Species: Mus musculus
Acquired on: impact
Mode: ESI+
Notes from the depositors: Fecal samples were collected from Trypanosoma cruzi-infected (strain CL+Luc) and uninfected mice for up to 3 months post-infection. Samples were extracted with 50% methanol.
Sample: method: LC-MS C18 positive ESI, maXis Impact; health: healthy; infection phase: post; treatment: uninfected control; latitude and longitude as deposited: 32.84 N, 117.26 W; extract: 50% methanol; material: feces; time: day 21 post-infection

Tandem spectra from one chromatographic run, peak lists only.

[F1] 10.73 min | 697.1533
peakList <- data.frame(mz = c(697.145, 447.297, 621.421, 679.462, 424.275, 117.094, 395.254, 563.383, 677.461, 438.292),
  intensity = c(100, 1, 1, 1, 1, 1, 1, 1, 1, 1))

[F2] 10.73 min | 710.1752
peakList <- data.frame(mz = c(706.808, 707.143, 706.476, 446.289, 707.482, 447.294, 504.332, 505.339, 417.264, 475.308),
  intensity = c(100, 72, 70, 40, 39, 38, 38, 36, 34, 34))

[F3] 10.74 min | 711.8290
peakList <- data.frame(mz = c(710.231, 505.334, 447.293, 417.268, 679.463, 709.990, 467.313, 409.268, 446.286, 475.305),
  intensity = c(100, 90, 87, 87, 78, 76, 69, 67, 67, 66))

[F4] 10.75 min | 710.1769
peakList <- data.frame(mz = c(706.812, 706.477, 707.142, 707.483, 563.379, 389.252, 446.287, 117.095, 679.464, 447.294),
  intensity = c(100, 84, 83, 49, 37, 34, 34, 33, 32, 32))

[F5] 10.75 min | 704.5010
peakList <- data.frame(mz = c(648.107, 648.447, 648.776, 446.287, 447.292, 409.269, 417.268, 438.289, 117.095, 389.253),
  intensity = c(100, 96, 75, 66, 52, 48, 47, 46, 45, 44))

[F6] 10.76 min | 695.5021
peakList <- data.frame(mz = c(692.472, 692.137, 563.378, 692.806, 389.253, 447.296, 409.267, 117.095, 679.457, 467.307),
  intensity = c(100, 79, 55, 54, 50, 49, 49, 46, 46, 44))

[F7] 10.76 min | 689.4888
peakList <- data.frame(mz = c(482.317, 453.298, 409.269, 424.274, 511.336, 419.263, 395.255, 438.286, 447.296, 467.312),
  intensity = c(100, 91, 87, 79, 77, 74, 74, 74, 65, 63))

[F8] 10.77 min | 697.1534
peakList <- data.frame(mz = c(117.095, 389.249, 447.294, 453.292, 563.374, 482.315, 679.459, 424.274, 505.333, 409.263),
  intensity = c(100, 87, 86, 84, 79, 77, 75, 74, 70, 69))

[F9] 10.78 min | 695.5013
peakList <- data.frame(mz = c(692.463, 692.802, 447.292, 648.439, 453.293, 482.315, 679.456, 467.309, 693.457, 175.136),
  intensity = c(100, 71, 70, 64, 64, 59, 59, 57, 53, 52))

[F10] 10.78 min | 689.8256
peakList <- data.frame(mz = c(482.314, 424.273, 447.292, 395.253, 453.295, 438.287, 409.270, 511.333, 467.308, 419.261),
  intensity = c(100, 99, 94, 92, 85, 85, 83, 79, 78, 69))

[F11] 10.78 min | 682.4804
peakList <- data.frame(mz = c(678.944, 679.197, 679.453, 662.782, 117.095, 663.118, 667.691, 108.090, 563.372, 402.258),
  intensity = c(100, 77, 53, 33, 32, 31, 26, 23, 22, 22))

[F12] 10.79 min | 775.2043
peakList <- data.frame(mz = c(697.140, 496.329, 760.522, 697.477, 467.313, 696.803, 554.374, 525.351, 760.182, 175.137),
  intensity = c(100, 92, 90, 85, 84, 84, 80, 71, 69, 67))

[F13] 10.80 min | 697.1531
peakList <- data.frame(mz = c(453.294, 447.295, 117.094, 467.309, 679.461, 424.274, 395.254, 389.253, 621.416, 563.383),
  intensity = c(100, 87, 80, 77, 76, 74, 68, 68, 67, 67))

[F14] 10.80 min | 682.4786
peakList <- data.frame(mz = c(678.951, 679.457, 679.198, 447.296, 662.784, 489.326, 117.096, 663.120, 438.291, 563.379),
  intensity = c(100, 98, 71, 50, 41, 39, 36, 36, 36, 35))

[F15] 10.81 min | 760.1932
peakList <- data.frame(mz = c(758.508, 548.353, 758.265, 696.803, 756.517, 757.172, 648.109, 758.011, 490.314, 409.268),
  intensity = c(100, 83, 83, 82, 80, 75, 75, 73, 69, 68))

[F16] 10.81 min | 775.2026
peakList <- data.frame(mz = c(775.192, 409.269, 467.309, 438.288, 760.516, 737.505, 697.473, 117.096, 525.358, 157.128),
  intensity = c(100, 2, 2, 2, 1, 1, 1, 1, 1, 1))

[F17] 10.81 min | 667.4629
peakList <- data.frame(mz = c(667.454, 648.108, 648.441, 648.777, 663.787, 664.129, 649.110, 664.453, 663.455, 409.269),
  intensity = c(100, 17, 11, 9, 7, 6, 4, 3, 2, 2))

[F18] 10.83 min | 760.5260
peakList <- data.frame(mz = c(760.515, 99.083, 758.010, 117.094, 737.503, 745.501, 563.375, 389.253, 490.318, 519.327),
  intensity = c(100, 1, 1, 1, 1, 1, 1, 1, 1, 1))

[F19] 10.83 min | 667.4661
peakList <- data.frame(mz = c(648.440, 648.110, 648.774, 447.292, 649.110, 664.453, 664.123, 663.793, 467.311, 409.268),
  intensity = c(100, 87, 58, 34, 31, 29, 28, 27, 26, 24))

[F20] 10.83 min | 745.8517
peakList <- data.frame(mz = c(697.138, 726.161, 697.475, 696.806, 117.095, 511.334, 742.177, 438.290, 505.329, 726.486),
  intensity = c(100, 88, 86, 82, 75, 51, 51, 49, 49, 48))

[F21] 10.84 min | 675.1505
peakList <- data.frame(mz = c(460.302, 409.266, 438.287, 431.279, 447.296, 389.253, 518.343, 117.096, 373.239, 380.248),
  intensity = c(100, 96, 89, 89, 71, 69, 67, 67, 66, 60))

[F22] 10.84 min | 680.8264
peakList <- data.frame(mz = c(677.707, 677.959, 678.450, 677.456, 678.699, 678.207, 678.948, 679.195, 677.790, 117.095),
  intensity = c(100, 86, 66, 65, 57, 53, 41, 27, 26, 18))

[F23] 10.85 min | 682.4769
peakList <- data.frame(mz = c(679.456, 447.292, 621.414, 489.319, 563.378, 678.947, 117.095, 402.262, 433.279, 460.301),
  intensity = c(100, 68, 53, 52, 52, 51, 48, 47, 47, 45))

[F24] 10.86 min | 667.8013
peakList <- data.frame(mz = c(648.111, 648.443, 447.294, 648.775, 389.251, 438.289, 505.334, 621.413, 117.095, 563.379),
  intensity = c(100, 64, 53, 52, 47, 41, 38, 38, 35, 34))

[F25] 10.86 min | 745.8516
peakList <- data.frame(mz = c(696.809, 447.290, 697.144, 497.322, 726.484, 99.084, 157.126, 175.135, 410.261, 482.319),
  intensity = c(100, 90, 88, 81, 73, 72, 70, 65, 61, 60))

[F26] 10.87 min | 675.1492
peakList <- data.frame(mz = c(402.259, 438.290, 431.283, 460.299, 467.310, 375.234, 518.343, 380.248, 117.095, 447.296),
  intensity = c(100, 100, 97, 84, 76, 75, 70, 68, 66, 65))

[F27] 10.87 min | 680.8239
peakList <- data.frame(mz = c(677.707, 677.960, 677.456, 678.209, 678.450, 678.703, 447.293, 438.289, 678.944, 677.796),
  intensity = c(100, 74, 65, 53, 50, 36, 22, 22, 18, 17))

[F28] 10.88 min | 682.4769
peakList <- data.frame(mz = c(679.458, 409.268, 447.294, 433.280, 402.262, 665.445, 460.301, 467.310, 117.096, 389.253),
  intensity = c(100, 94, 88, 80, 77, 76, 71, 71, 69, 65))

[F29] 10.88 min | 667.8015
peakList <- data.frame(mz = c(447.293, 389.255, 438.291, 505.335, 467.310, 380.249, 563.376, 648.453, 409.271, 496.332),
  intensity = c(100, 93, 77, 77, 74, 73, 68, 64, 61, 61))

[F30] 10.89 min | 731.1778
peakList <- data.frame(mz = c(682.466, 711.814, 682.803, 711.479, 233.178, 727.495, 175.136, 682.134, 467.310, 157.126),
  intensity = c(100, 95, 94, 74, 62, 56, 54, 54, 53, 53))
